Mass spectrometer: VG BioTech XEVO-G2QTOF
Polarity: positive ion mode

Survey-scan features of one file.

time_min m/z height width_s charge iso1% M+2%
10.26 283.265 7.3e2 1 - - -
10.28 90.506 9.4e2 3 - - -
10.30 283.262 8.6e2 3 - - -
10.34 283.264 9.4e2 3 1 20 -
10.35 90.506 7.5e2 1 - - -
10.36 283.266 8.1e2 1 - - -
10.36 90.508 6.5e2 1 - - -
10.37 113.018 7.3e2 1 - - -
10.38 624.250 8.1e2 1 1 24 -
10.39 623.250 1.8e3 3 - - -
10.46 173.132 6.3e2 3 - - -
10.47 313.274 1.2e3 7 - - -
10.51 639.280 6.8e2 1 - - -
10.52 283.265 1.0e3 10 - - -
10.52 90.506 7.7e2 3 - - -
10.54 313.275 9.7e2 1 - - -
10.55 283.266 7.2e2 2 - - -
10.57 475.379 6.7e2 2 - - -
10.59 313.275 8.2e2 3 - - -
10.61 623.250 2.1e3 3 - - -
10.61 313.272 7.6e2 1 - - -
10.61 622.251 7.8e2 1 - - -
10.62 313.275 6.9e2 2 - - -
10.62 624.250 7.5e2 3 - - -
10.62 184.990 6.2e2 1 - - -
10.63 283.264 7.9e2 4 1 22 -
10.64 622.249 6.6e2 1 - - -
10.68 313.276 8.8e2 2 1 14 -
10.70 283.264 7.8e2 4 1 24 -
10.71 112.519 6.7e2 2 - - -
10.72 139.988 1.1e3 5 - - -
10.72 111.522 7.6e2 6 - - -
10.74 90.506 8.9e2 2 - - -
10.76 609.267 8.2e2 0 - - -
10.76 283.271 6.3e2 1 - - -
10.79 637.260 1.1e3 1 - - -
10.80 1213.469 1.7e3 1 - - -
10.80 637.269 1.2e3 1 - - -
10.83 1213.482 1.6e3 1 - - -
10.83 637.262 1.4e3 1 - - -
10.83 639.259 6.6e2 1 - - -
10.84 1214.508 6.4e2 0 - - -
10.85 637.267 1.8e3 3 1 33 -
10.86 622.273 7.9e2 1 - - -
10.87 570.596 9.2e2 2 - - -
10.87 620.259 7.8e2 2 - - -
10.87 758.571 7.5e2 5 - - -
10.87 284.268 7.3e2 2 - - -
10.87 758.586 6.7e2 1 - - -
10.88 153.128 8.0e2 2 - - -
10.88 249.259 8.2e2 5 1 22 -
10.89 263.240 1.0e3 1 - - -
10.89 255.231 7.8e2 3 - - -
10.89 636.273 8.4e2 0 - - -
10.90 421.354 7.8e2 2 - - -
10.90 85.078 9.9e2 1 - - -
10.90 547.360 7.9e2 6 - - -
10.90 670.289 6.3e2 2 - - -
10.90 653.259 1.2e3 2 - - -
10.90 503.333 8.0e2 3 - - -
10.90 599.642 7.4e2 2 - - -
10.90 297.242 7.4e2 5 - - -
10.90 685.287 1.6e3 3 - - -
10.90 281.248 1.3e3 2 1 18 -
10.90 465.381 7.2e2 2 - - -
10.91 623.292 1.8e3 2 1 28 -
10.91 377.325 1.5e3 7 - - -
10.91 670.297 8.6e2 2 - - -
10.93 610.278 6.5e2 2 - - -
10.93 352.319 9.6e2 2 1 23 -
10.93 570.457 6.4e2 4 - - -
10.93 609.266 1.7e3 4 - - -
10.93 637.276 7.8e2 4 - - -
10.93 627.662 1.5e3 1 1 16 -
10.93 421.350 8.3e2 5 1 33 -
10.93 591.274 1.1e3 1 - - -
10.93 592.265 7.8e2 3 - - -
10.94 618.431 9.3e2 1 1 23 -
10.94 493.397 9.0e2 1 - - -
10.94 617.420 1.9e3 2 - - -
10.94 181.123 1.7e3 5 - - -
10.94 538.448 2.1e3 2 1 33 9
10.94 532.347 7.7e2 1 - - -
10.94 167.107 7.4e2 2 - - -
10.94 615.403 1.3e3 4 - - -
10.94 526.430 7.6e2 6 - - -
10.95 457.367 2.2e3 3 - - -
10.95 616.412 1.9e3 2 - - -
10.95 591.260 1.6e3 2 - - -
10.95 633.415 1.2e3 4 - - -
10.95 618.420 8.9e2 2 - - -
10.95 482.405 8.1e2 4 - - -
10.95 284.268 1.3e3 6 - - -
10.95 493.389 1.3e3 1 - - -
10.95 383.255 7.5e2 1 - - -
10.95 317.209 8.2e2 1 - - -
10.95 381.244 6.5e2 4 - - -
10.95 633.431 6.4e2 1 - - -
10.96 476.382 2.3e3 2 1 23 -
10.96 458.372 7.7e2 2 - - -
10.96 503.340 6.8e2 1 - - -
10.96 431.316 2.0e3 3 1 34 -
10.96 149.024 1.0e3 10 - - -
10.96 413.306 6.9e2 2 - - -
10.96 620.264 2.1e3 4 - - -
10.96 171.149 8.2e2 6 - - -
10.97 505.295 1.0e3 3 1 37 -
10.97 671.272 9.2e2 1 1 54 28
10.97 670.279 6.5e2 1 - - -
10.97 608.251 1.0e3 1 - - -
10.97 503.333 9.4e2 2 - - -
10.97 671.261 8.4e2 1 - - -
10.97 655.288 1.5e3 1 - - -
10.97 459.307 8.2e2 5 - - -
10.97 671.281 1.5e3 2 - - -
10.97 652.258 9.7e2 1 - - -
10.98 623.280 8.0e2 1 1 29 -
10.98 438.378 7.0e2 3 - - -
10.98 620.253 9.1e2 1 - - -
10.98 654.311 1.8e3 1 1 25 -
10.98 652.251 1.5e3 1 - - -
10.99 608.291 9.7e2 1 - - -
10.99 655.264 1.0e3 1 - - -
10.99 706.323 7.7e2 3 - - -
10.99 605.276 7.4e2 2 - - -
10.99 591.271 7.1e2 1 - - -
10.99 169.086 6.7e2 3 - - -
11.00 670.293 1.7e3 1 - - -
11.00 421.353 6.8e2 1 - - -
11.00 513.335 1.0e3 2 1 41 -
11.00 273.129 9.0e2 2 - - -
11.00 654.257 1.7e3 1 - - -
11.00 492.405 8.8e2 2 1 26 -
11.00 693.178 7.3e2 1 - - -
11.01 671.304 9.0e2 1 - - -
11.01 619.256 9.8e2 1 - - -
11.01 377.330 7.7e2 1 - - -
11.01 685.293 6.5e2 1 - - -
11.01 281.248 1.9e3 9 - - -
11.01 710.210 8.1e2 2 1 37 -
11.01 693.188 1.1e3 0 - - -
11.01 1311.475 6.8e2 2 - - -
11.02 676.242 7.3e2 0 - - -
11.02 1272.515 1.1e3 1 - - -
11.02 640.257 9.8e2 1 - - -
11.02 777.251 1.5e3 1 1 51 -
11.02 693.179 1.2e3 1 - - -
11.02 643.276 9.4e2 2 1 41 -
11.02 284.266 7.1e2 1 - - -
11.02 605.275 1.1e3 3 1 57 -
11.02 273.132 1.1e3 8 - - -
11.02 354.405 6.3e2 2 - - -
11.03 1273.525 1.9e3 0 - - -
11.03 279.233 6.3e2 2 - - -
11.03 171.150 9.5e2 3 - - -
11.03 655.287 9.5e2 2 - - -
11.04 356.352 7.0e2 2 - - -
11.05 339.345 1.5e3 4 - - -
11.05 699.296 6.5e2 1 - - -
11.05 591.255 9.5e2 1 - - -
11.06 591.277 7.0e2 2 - - -
11.06 627.275 6.8e2 1 - - -
11.06 624.271 8.3e2 1 - - -
11.06 591.259 1.2e3 1 - - -
11.06 670.287 1.1e3 2 - - -
11.06 270.285 7.3e2 1 - - -
11.07 794.246 6.6e2 1 - - -
11.07 669.301 1.4e3 1 - - -
11.07 607.264 1.3e3 2 - - -
11.08 207.162 6.7e2 1 - - -
11.08 224.164 7.9e2 3 - - -
11.08 135.081 1.3e3 6 - - -
11.08 660.232 1.1e3 1 - - -
11.08 1240.533 9.8e2 0 - - -
11.08 639.270 6.5e2 2 - - -
11.09 670.279 7.8e2 1 - - -
11.09 607.264 6.4e2 1 - - -
11.09 1229.544 6.7e2 1 - - -
11.09 671.280 1.3e3 1 - - -
11.09 638.272 1.1e3 2 - - -
11.10 1240.520 2.0e3 2 - - -
11.10 104.107 6.8e2 2 - - -
11.10 636.258 1.4e3 2 - - -
11.10 1257.515 9.2e2 1 1 57 -
11.10 687.280 7.4e2 1 - - -
11.10 687.264 1.0e3 1 1 34 -
11.10 659.227 1.8e3 3 - - -
11.10 687.254 7.9e2 1 - - -
11.10 146.977 6.7e2 0 - - -
11.10 655.280 1.0e3 2 - - -
11.10 1258.541 7.1e2 1 1 46 -
11.11 654.259 1.7e3 1 1 50 -
11.11 1240.533 1.7e3 2 - - -
11.11 1279.490 1.3e3 3 - - -
11.11 671.269 1.3e3 2 - - -
11.11 1280.514 8.8e2 2 - - -
11.11 652.254 6.5e2 2 - - -
11.11 622.214 1.2e3 3 - - -
11.11 599.414 6.8e2 1 - - -
11.12 655.298 9.3e2 1 - - -
11.12 654.249 6.7e2 2 - - -
11.12 338.348 8.4e2 1 - - -
11.12 282.281 2.1e3 2 1 24 -
11.12 667.293 1.0e3 1 - - -
11.12 641.264 9.4e2 1 - - -
11.13 639.279 1.1e3 1 - - -
11.13 282.221 9.6e2 1 - - -
11.13 639.288 1.5e3 1 - - -
11.13 659.230 2.1e3 1 1 36 18
11.13 669.273 9.9e2 1 - - -
11.13 669.244 6.2e2 1 - - -
11.14 146.981 1.1e3 7 - - -
11.14 128.108 9.3e2 3 - - -
11.14 607.280 7.8e2 1 - - -
11.14 639.269 1.8e3 1 - - -
11.14 171.150 8.2e2 2 - - -
11.14 600.414 6.5e2 1 - - -
11.14 653.257 1.8e3 2 - - -
11.14 104.108 8.8e2 3 - - -
11.15 282.223 9.9e2 1 - - -
11.15 660.240 7.4e2 1 1 26 -
11.15 647.222 7.3e2 1 - - -
11.15 224.165 7.6e2 2 - - -
11.15 142.123 7.4e2 4 - - -
11.15 102.129 1.3e3 5 - - -
11.15 399.160 7.9e2 1 - - -
11.15 181.124 6.7e2 1 - - -
11.15 599.412 1.8e3 2 - - -
11.15 397.169 9.4e2 1 - - -
11.15 399.166 7.7e2 2 - - -
11.16 1202.542 9.0e2 2 - - -
11.16 640.269 8.9e2 1 - - -
11.16 631.238 2.1e3 1 - - -
11.16 273.135 2.0e3 1 - - -
11.16 669.259 9.6e2 1 - - -
11.17 607.277 7.4e2 1 - - -
11.17 636.257 6.6e2 1 - - -
11.17 153.142 6.4e2 1 - - -
11.17 631.231 1.6e3 2 1 47 21
11.17 639.273 2.3e3 3 - - -
11.17 1201.538 1.2e3 1 - - -
11.17 531.240 7.0e2 2 1 40 24
11.17 635.252 1.0e3 2 - - -
11.17 658.262 9.6e2 2 - - -
11.17 1230.568 7.0e2 1 - - -
11.17 273.132 1.7e3 3 2 33 -
11.17 643.272 1.2e3 3 - - -
11.18 623.239 1.0e3 0 - - -
11.18 687.265 8.8e2 1 - - -
11.18 1231.539 8.7e2 2 - - -
11.18 657.259 1.9e3 2 - - -
11.18 659.273 1.4e3 4 1 29 -
11.18 680.272 1.1e3 3 - - -
11.18 669.265 8.9e2 1 - - -
11.18 640.273 8.8e2 2 - - -
11.18 1184.536 2.3e3 3 - - -
11.18 681.264 1.4e3 3 - - -
11.19 1217.542 1.0e3 3 - - -
11.19 593.719 9.5e2 2 - - -
11.19 607.257 2.3e3 3 - - -
11.19 1183.522 9.3e2 2 - - -
11.19 594.572 9.3e2 2 - - -
11.19 685.257 6.3e2 2 - - -
11.19 653.256 1.5e3 1 1 44 -
11.19 597.291 1.4e3 3 - - -
11.19 627.273 1.0e3 2 - - -
11.19 654.273 7.1e2 3 1 60 -
11.19 1216.568 9.7e2 1 - - -
11.19 1189.565 8.1e2 2 - - -
11.20 624.254 1.7e3 2 - - -
11.20 1216.547 8.8e2 1 - - -
11.20 1201.523 6.9e2 1 - - -
11.20 639.251 1.1e3 1 - - -
11.20 627.282 7.9e2 3 - - -
11.20 687.266 6.7e2 1 - - -
11.20 640.255 8.8e2 2 - - -
11.20 1224.504 7.1e2 4 - - -
11.20 1215.559 1.6e3 2 - - -
11.20 653.264 1.4e3 1 - - -
11.20 657.263 2.2e3 1 - - -
11.20 1230.525 1.2e3 2 - - -
11.21 658.257 7.0e2 1 - - -
11.21 671.272 6.5e2 1 - - -
11.21 1183.522 7.9e2 1 - - -
11.21 656.286 7.8e2 2 - - -
11.21 1213.547 8.5e2 1 - - -
11.21 1216.568 9.4e2 1 - - -
11.22 1213.534 9.9e2 3 1 59 -
11.22 669.265 9.7e2 1 - - -
11.22 1223.486 8.0e2 1 - - -
11.22 1215.550 1.4e3 2 - - -
11.22 589.246 9.8e2 3 - - -
11.22 1223.502 8.5e2 3 - - -
11.22 271.276 1.1e3 2 - - -
11.23 610.286 7.7e2 1 - - -
11.23 661.416 9.4e2 3 1 47 -
11.23 642.278 8.9e2 1 - - -
11.23 299.704 6.9e2 2 - - -
11.23 153.139 6.7e2 2 - - -
11.23 626.262 7.4e2 1 - - -
11.24 607.263 1.1e3 1 - - -
11.24 593.216 1.0e3 1 - - -
11.24 622.280 1.9e3 5 - - -
11.24 273.133 9.4e2 1 - - -
11.24 299.202 1.4e3 3 - - -
11.24 661.248 8.6e2 2 - - -
11.24 641.265 1.9e3 2 - - -
11.24 608.260 7.7e2 1 - - -
11.25 181.124 9.0e2 1 - - -
11.25 479.282 7.5e2 2 - - -
11.25 565.239 6.7e2 1 - - -
11.25 589.252 7.2e2 4 - - -
11.25 153.140 6.8e2 2 - - -
11.25 642.266 7.6e2 1 - - -
11.25 625.262 1.5e3 1 - - -
11.25 593.216 7.4e2 1 - - -
11.26 565.247 1.8e3 3 - - -
11.26 657.260 8.4e2 1 - - -
11.26 245.118 6.3e2 2 - - -
11.27 640.276 1.3e3 1 - - -
11.27 1185.561 1.2e3 0 - - -
11.27 146.981 9.2e2 12 - - -
11.27 641.277 8.7e2 1 - - -
11.27 289.140 6.2e2 1 - - -
11.28 102.129 1.6e3 11 - - -
11.28 632.236 9.4e2 2 - - -
11.29 354.410 7.2e2 2 - - -
11.29 153.138 6.5e2 4 - - -
11.29 85.077 2.2e3 11 1 9 -
11.29 589.244 6.4e2 1 1 37 -
11.29 422.306 1.1e3 1 - - -
11.29 384.348 1.2e3 3 - - -
11.30 505.289 7.3e2 2 - - -
11.30 431.313 6.8e2 1 - - -
11.31 475.378 9.2e2 3 - - -
11.31 181.123 7.7e2 3 - - -
11.31 479.283 6.5e2 2 - - -
11.32 531.346 1.8e3 3 - - -
11.32 661.411 1.1e3 3 1 45 -
11.32 299.703 6.4e2 2 - - -
11.32 641.272 7.9e2 1 - - -
11.32 600.413 1.3e3 2 - - -
11.32 525.234 1.2e3 1 - - -
11.32 532.339 7.9e2 1 1 52 -
11.32 615.412 6.2e2 1 1 58 -
11.33 626.291 9.3e2 2 - - -
11.33 637.257 1.1e3 1 - - -
11.33 1283.520 8.4e2 1 - - -
11.33 224.166 1.1e3 9 - - -
11.33 171.150 8.5e2 10 - - -
11.33 505.295 1.1e3 3 - - -
11.33 671.271 8.2e2 1 - - -
11.34 130.160 7.0e2 6 - - -
11.34 531.341 1.3e3 1 1 51 -
11.34 526.230 9.4e2 1 - - -
11.34 591.261 1.4e3 2 - - -
11.34 124.088 7.1e2 3 - - -
11.35 532.333 1.1e3 1 - - -
11.35 653.290 9.2e2 1 1 62 26
11.35 659.226 6.6e2 2 - - -
11.36 625.279 1.1e3 1 - - -
11.36 621.286 1.0e3 1 - - -
11.36 609.270 7.2e2 1 - - -
11.36 142.123 1.3e3 6 - - -
11.36 128.108 1.5e3 10 - - -
11.36 661.224 1.3e3 1 - - -
11.36 224.169 7.3e2 1 - - -
11.36 338.349 9.2e2 1 - - -
11.36 638.276 7.6e2 1 - - -
11.37 135.081 2.2e3 6 1 10 -
11.37 153.140 7.4e2 4 - - -
11.37 591.271 7.0e2 1 - - -
11.37 245.114 6.4e2 1 - - -
11.37 224.165 9.1e2 1 - - -
11.37 621.274 1.5e3 2 - - -
11.37 104.108 1.5e3 4 - - -
11.38 245.117 8.6e2 1 - - -
11.38 591.260 7.2e2 0 - - -
11.39 652.279 1.9e3 1 - - -
11.40 274.641 8.1e2 4 - - -
11.40 621.262 7.7e2 1 - - -
11.40 657.287 1.5e3 2 - - -
11.40 624.296 1.3e3 1 - - -
11.40 611.301 9.5e2 1 - - -
11.40 624.290 1.6e3 4 - - -
11.40 1253.536 2.2e3 5 1 41 -
11.41 608.228 1.6e3 4 - - -
11.41 671.273 1.2e3 4 - - -
11.41 1261.567 8.4e2 1 1 74 -
11.41 1212.561 2.1e3 3 - - -
11.41 1261.548 8.8e2 4 1 79 -
11.41 654.269 7.3e2 3 - - -
11.41 1229.570 1.0e3 2 - - -
11.41 695.288 6.5e2 2 - - -
11.41 638.273 2.1e3 4 - - -
11.41 701.284 7.8e2 3 1 40 -
11.41 1258.557 6.6e2 3 - - -
11.41 274.140 1.8e3 4 - - -
11.41 637.264 1.3e3 4 - - -
11.41 671.260 7.6e2 1 - - -
